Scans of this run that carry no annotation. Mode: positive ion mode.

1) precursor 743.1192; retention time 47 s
**ABUNDANT (30-100%)** 622.0291
**LESS ABUNDANT (10-30%)** 623.0286, 122.0944, 105.0680
**LOW ABUNDANCE (0-10%)** 540.0003, 425.0461, 79.0521

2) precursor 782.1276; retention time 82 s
**ABUNDANT (30-100%)** 144.0795
**LESS ABUNDANT (10-30%)** 622.0403, 161.1043
**LOW ABUNDANCE (0-10%)** 223.1004, 145.0817

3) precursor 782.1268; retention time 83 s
**ABUNDANT (30-100%)** 144.0788
**LESS ABUNDANT (10-30%)** 622.0328, 161.1054, 145.0846
**LOW ABUNDANCE (0-10%)** 475.7857

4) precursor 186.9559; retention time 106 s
**ABUNDANT (30-100%)** 162.0542, 144.0426, 116.0479
**LESS ABUNDANT (10-30%)** 89.0375
**LOW ABUNDANCE (0-10%)** 97.9657, 84.9598

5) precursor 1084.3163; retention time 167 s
**ABUNDANT (30-100%)** 488.1534, 342.0933, 324.0842, 152.0702, 110.0583
**LESS ABUNDANT (10-30%)** 668.2183, 470.1460, 426.1181, 316.1370, 250.0459, 170.0802
**LOW ABUNDANCE (0-10%)** 650.2031, 489.1718, 414.1183, 343.0941, 265.0477, 194.0801, 192.1032, 173.0208, 153.0704

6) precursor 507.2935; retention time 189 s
**ABUNDANT (30-100%)** 265.1400
**LESS ABUNDANT (10-30%)** 267.1538, 267.1198, 265.1027
**LOW ABUNDANCE (0-10%)** 362.1458, 328.1194, 323.0918, 308.0875, 283.1194, 279.0995, 269.1286, 268.1226, 266.1501, 264.1035, 249.1096, 209.0800, 208.0940, 201.1275, 161.0604, 153.0579, 144.0993, 123.0427

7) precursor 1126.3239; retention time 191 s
**ABUNDANT (30-100%)** 342.0941, 231.0852, 171.0643, 152.0697, 111.0432
**LESS ABUNDANT (10-30%)** 488.1524, 470.1416, 324.0845, 250.0475, 232.0893, 223.0607, 153.0535, 141.0177, 129.0530, 110.0585, 83.0484
**LOW ABUNDANCE (0-10%)** 371.0968, 343.1010, 311.0738, 265.0439, 194.0813, 153.0708

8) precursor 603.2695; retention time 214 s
**ABUNDANT (30-100%)** 415.1642, 263.0802, 245.0694
**LESS ABUNDANT (10-30%)** 416.1672, 227.0590
**LOW ABUNDANCE (0-10%)** 434.1782, 433.1744, 419.1612, 417.1680, 281.0907, 265.0838, 264.0836, 246.0732, 228.0628

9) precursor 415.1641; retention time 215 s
**ABUNDANT (30-100%)** 263.0800, 245.0693, 227.0588
**LESS ABUNDANT (10-30%)** 246.0728, 209.0484
**LOW ABUNDANCE (0-10%)** 415.1635, 413.2504, 413.2169, 282.0944, 281.0901, 265.0844, 264.0853, 247.0695, 229.0661, 228.0612, 211.0929, 210.0518, 207.0516, 189.0424, 171.0322, 153.0218, 108.0529

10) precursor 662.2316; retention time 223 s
**ABUNDANT (30-100%)** 295.0964
**LESS ABUNDANT (10-30%)** 313.1071, 296.0999, 267.1013
**LOW ABUNDANCE (0-10%)** 314.1104, 297.1021, 285.1122, 277.0854, 268.1044, 253.0855, 249.0908, 225.0910

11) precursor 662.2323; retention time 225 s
**ABUNDANT (30-100%)** 295.0962
**LESS ABUNDANT (10-30%)** 313.1071, 296.1000, 267.1010
**LOW ABUNDANCE (0-10%)** 314.1110, 297.1023, 285.1128, 277.0860, 271.0951, 268.1044, 253.0862, 250.0986, 249.0903, 225.0889

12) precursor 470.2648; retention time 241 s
**ABUNDANT (30-100%)** 470.2635, 345.1814
**LESS ABUNDANT (10-30%)** 468.3049, 346.1844, 110.0687
**LOW ABUNDANCE (0-10%)** 467.2841, 411.2007, 406.2717, 344.1755, 327.1765, 303.1617, 285.1610, 272.1589, 267.1144, 265.1375, 265.1020, 209.0791, 166.0860, 156.0743, 130.0850, 126.0906, 107.0511

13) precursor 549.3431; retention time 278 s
**ABUNDANT (30-100%)** 300.1826, 299.1761
**LESS ABUNDANT (10-30%)** 549.3434, 425.2673, 424.2607, 301.1864
**LOW ABUNDANCE (0-10%)** 547.3528, 547.2709, 426.2724, 302.1903, 285.1603, 241.1660, 227.1541, 121.1012

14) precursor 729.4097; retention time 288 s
**ABUNDANT (30-100%)** 500.2606, 499.2579, 305.1272
**LESS ABUNDANT (10-30%)** 287.1163, 269.1071
**LOW ABUNDANCE (0-10%)** 729.4148, 727.4272, 517.2625, 503.2467, 502.2668, 501.2633, 501.1636, 499.1550, 370.1389, 365.1917, 351.2143, 323.1380, 306.1316, 275.1260, 253.1051, 250.0759, 197.0752

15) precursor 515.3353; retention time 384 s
**ABUNDANT (30-100%)** 515.3363
**LESS ABUNDANT (10-30%)** 455.3181, 397.2008, 181.0832
**LOW ABUNDANCE (0-10%)** 513.3226, 513.2645, 512.2819, 469.3344, 457.3170, 456.3164, 409.1915, 399.2101, 239.0926, 237.1133, 177.1644, 167.0727, 149.1323, 123.0413, 109.0996

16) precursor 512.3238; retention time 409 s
**ABUNDANT (30-100%)** 512.3260
**LOW ABUNDANCE (0-10%)** 509.3182, 509.2714, 495.3374, 267.1137, 256.2619, 255.2346, 179.0692, 163.0725, 131.0866

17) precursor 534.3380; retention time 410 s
**ABUNDANT (30-100%)** 534.3397
**LOW ABUNDANCE (0-10%)** 532.3447, 139.0757

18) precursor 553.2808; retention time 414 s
**ABUNDANT (30-100%)** 553.2802
**LESS ABUNDANT (10-30%)** 551.2647, 524.2658, 523.2744
**LOW ABUNDANCE (0-10%)** 551.3513, 535.2643, 525.2571, 495.2813, 253.1405, 237.1117, 195.0962, 123.0387, 121.0616

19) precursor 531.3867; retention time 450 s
**ABUNDANT (30-100%)** 531.3871
**LOW ABUNDANCE (0-10%)** 295.1568, 267.1226, 207.0955, 197.0808, 195.1013, 153.0522, 123.0788, 123.0405

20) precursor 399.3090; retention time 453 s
**ABUNDANT (30-100%)** 399.3083
**LESS ABUNDANT (10-30%)** 237.1088
**LOW ABUNDANCE (0-10%)** 209.0790, 165.0547, 139.0728, 123.0433

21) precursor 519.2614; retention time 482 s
**ABUNDANT (30-100%)** 519.2625
**LESS ABUNDANT (10-30%)** 363.1718
**LOW ABUNDANCE (0-10%)** 517.3798, 516.3771, 364.1718, 308.1109, 307.1080, 251.0475, 197.0789, 193.0813, 123.0401, 95.0863

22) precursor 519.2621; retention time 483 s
**ABUNDANT (30-100%)** 519.2602
**LOW ABUNDANCE (0-10%)** 517.3916, 475.2935, 364.1761, 363.1683, 330.1605, 307.1082, 279.1248, 251.0437, 237.1067, 197.0813, 123.1164, 123.0427

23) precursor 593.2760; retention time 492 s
**ABUNDANT (30-100%)** 593.2751
**LESS ABUNDANT (10-30%)** 534.2586, 533.2565
**LOW ABUNDANCE (0-10%)** 535.2736, 461.2318, 351.1738, 209.0838, 195.1004, 193.0823, 137.0568

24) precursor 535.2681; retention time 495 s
**ABUNDANT (30-100%)** 535.2711
**LESS ABUNDANT (10-30%)** 123.0416
**LOW ABUNDANCE (0-10%)** 533.3726, 533.2622, 476.2578, 475.3395, 363.1711, 293.1733, 282.2771, 237.1137, 184.8892, 120.9864

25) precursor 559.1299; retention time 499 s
**ABUNDANT (30-100%)** 559.1320
**LESS ABUNDANT (10-30%)** 137.0573
**LOW ABUNDANCE (0-10%)** 557.3011, 369.2002, 358.0587, 357.0702, 313.1608, 311.1439, 301.2094, 295.1479, 271.1110, 251.1277, 237.1106, 235.1319, 197.0777, 195.0994, 181.0833, 123.0785, 123.0385

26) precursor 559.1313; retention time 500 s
**ABUNDANT (30-100%)** 559.1317
**LESS ABUNDANT (10-30%)** 123.0416
**LOW ABUNDANCE (0-10%)** 369.2231, 301.2162, 295.1499, 291.1625, 251.1224, 239.1182, 237.1090, 225.0593, 209.0763, 197.0780, 181.0841, 177.0914, 165.0508, 137.0549, 123.0809

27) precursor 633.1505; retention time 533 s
**ABUNDANT (30-100%)** 633.1475
**LOW ABUNDANCE (0-10%)** 631.3223, 358.0753, 357.0642, 355.0662, 341.1573, 335.1911, 329.1568, 309.1634, 295.1501, 293.1658, 293.0927, 251.1258, 237.1159, 224.0619, 223.0625, 209.0809, 197.0769, 193.0824, 177.0824, 137.0557, 123.0411

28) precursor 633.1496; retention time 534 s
**ABUNDANT (30-100%)** 633.1518
**LOW ABUNDANCE (0-10%)** 631.4575, 631.3696, 358.0695, 357.0636, 355.0734, 351.1732, 329.1587, 325.1624, 311.1417, 301.0652, 297.1313, 283.1563, 279.1192, 265.1372, 265.1030, 237.1119, 221.1135, 209.0759, 181.0803, 179.1056, 123.0395

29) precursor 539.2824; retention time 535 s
**ABUNDANT (30-100%)** 537.3101, 237.1088
**LESS ABUNDANT (10-30%)** 351.1808, 295.1517, 209.0757, 193.0818, 181.0816, 179.1037, 123.0393
**LOW ABUNDANCE (0-10%)** 409.2174, 365.1577, 353.1952, 337.1674, 307.1480, 307.1166, 279.1197, 277.1397, 249.1099, 223.0972, 221.1150, 195.0983, 179.0692

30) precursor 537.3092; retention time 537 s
**ABUNDANT (30-100%)** 537.3111
**LESS ABUNDANT (10-30%)** 535.2722, 282.2844, 251.1253, 237.1103, 195.1007, 181.0844, 123.0418
**LOW ABUNDANCE (0-10%)** 407.2007, 351.1790, 295.1515, 293.1756, 293.1396, 279.1578, 279.1216, 253.1073, 242.8435, 235.1267, 197.0808, 179.0663, 153.0929, 123.0779

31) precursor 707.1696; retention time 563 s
**ABUNDANT (30-100%)** 707.1685
**LOW ABUNDANCE (0-10%)** 705.4808, 705.3672, 431.0798, 373.0961, 371.1680, 361.0266, 358.0669, 357.0665, 356.0656, 355.0695, 351.1750, 349.1611, 300.0619, 251.1250, 235.1255, 225.0663, 223.0597, 193.0827, 191.0254, 181.0813, 137.0581

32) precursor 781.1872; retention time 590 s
**ABUNDANT (30-100%)** 781.1876
**LOW ABUNDANCE (0-10%)** 779.4082, 423.2010, 385.1832, 381.1800, 371.1031, 367.1761, 359.0198, 357.0680, 356.0665, 355.0695, 351.1763, 299.0558, 295.1518, 271.1140, 269.1383, 223.0646, 211.0952, 197.0774, 193.0807, 137.0546, 123.0387

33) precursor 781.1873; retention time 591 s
**ABUNDANT (30-100%)** 781.1876
**LOW ABUNDANCE (0-10%)** 425.1778, 385.1813, 373.0973, 372.0977, 371.1704, 358.0726, 357.0726, 356.0702, 355.0654, 323.1501, 299.0620, 295.1505, 237.1514, 237.1110, 224.0673, 211.0928, 209.0752, 197.0768, 193.0822, 137.0564, 73.0462

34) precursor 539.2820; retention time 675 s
**ABUNDANT (30-100%)** 282.2795
**LESS ABUNDANT (10-30%)** 299.3067, 283.2812, 281.2951
**LOW ABUNDANCE (0-10%)** 539.2838, 537.2984, 537.2653, 353.1859, 311.1440, 307.1505, 295.1507, 283.1147, 251.1257, 237.1081, 235.0929, 223.0948, 209.0789, 195.1004, 193.0842, 181.0827, 137.0556, 123.0393

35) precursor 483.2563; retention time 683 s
**ABUNDANT (30-100%)** 483.2602, 295.1523, 237.1085, 195.1012, 181.0829, 179.0670, 123.0404
**LESS ABUNDANT (10-30%)** 481.2717, 353.1932, 293.1368, 253.1426, 253.1053, 251.1273, 238.1142, 223.0930, 221.1153, 197.0781, 193.0805, 177.0887, 165.0507, 137.0550, 121.0602

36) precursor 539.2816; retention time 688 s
**ABUNDANT (30-100%)** 282.2788, 237.1106
**LESS ABUNDANT (10-30%)** 539.2852, 537.3351, 537.2960, 537.2560, 353.1932, 351.1700, 311.1431, 299.3029, 295.1532, 283.2831, 281.2936, 277.1421, 235.1337, 223.0921, 195.0982, 181.0831, 177.0874, 137.0559, 123.0400
**LOW ABUNDANCE (0-10%)** 221.1147

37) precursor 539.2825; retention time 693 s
**ABUNDANT (30-100%)** 282.2802, 251.1249, 237.1104, 181.0826, 123.0406
**LESS ABUNDANT (10-30%)** 539.2802, 537.3040, 537.2585, 409.2149, 351.1780, 295.1509, 295.1151, 293.1402, 279.1568, 277.1422, 235.1316, 223.0930, 209.0774, 195.0987, 193.0807, 179.0669, 177.0878

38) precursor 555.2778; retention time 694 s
**ABUNDANT (30-100%)** 553.2948, 552.6345, 309.1702, 295.1514, 253.1031, 251.1256, 237.1094, 235.1302, 209.0763, 197.0775, 195.0993, 193.0825, 181.0833, 179.0680, 137.0561, 123.0410
**LESS ABUNDANT (10-30%)** 425.2169, 311.1448, 238.1143, 223.0940, 216.9225, 158.9627

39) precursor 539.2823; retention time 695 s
**ABUNDANT (30-100%)** 539.2902, 537.2582, 295.1517, 282.2786, 237.1095, 123.0410
**LESS ABUNDANT (10-30%)** 351.1792, 337.1650, 309.1665, 293.1350, 283.2839, 281.2930, 277.1409, 251.1233, 223.0921, 209.0782, 197.0771, 195.0981, 193.0850, 181.0816, 179.0658, 165.0510

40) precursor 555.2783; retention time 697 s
**ABUNDANT (30-100%)** 555.2766, 553.2986, 552.6335, 351.1814, 311.1493, 295.1521, 251.1242, 237.1087, 195.0978, 193.0816, 181.0830, 158.9635, 137.0558, 123.0407
**LESS ABUNDANT (10-30%)** 553.2592, 307.1517, 293.1340, 255.1189, 226.9510, 223.0922, 221.1108, 177.0887

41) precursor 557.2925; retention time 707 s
**ABUNDANT (30-100%)** 295.1503, 237.1086, 226.9504, 223.0933, 209.0763, 195.0990, 193.0818, 181.0821, 179.0664, 158.9623, 137.0549, 123.0408
**LESS ABUNDANT (10-30%)** 557.2928, 555.2904, 311.1476, 267.1202, 251.1254, 239.0883, 238.1134, 211.0914, 197.0786, 177.0876

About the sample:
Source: Ceratotherium simum simum
Mass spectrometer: maXis
Preparation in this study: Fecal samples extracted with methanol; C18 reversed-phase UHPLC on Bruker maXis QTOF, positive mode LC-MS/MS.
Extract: methanol
Material: feces
Method: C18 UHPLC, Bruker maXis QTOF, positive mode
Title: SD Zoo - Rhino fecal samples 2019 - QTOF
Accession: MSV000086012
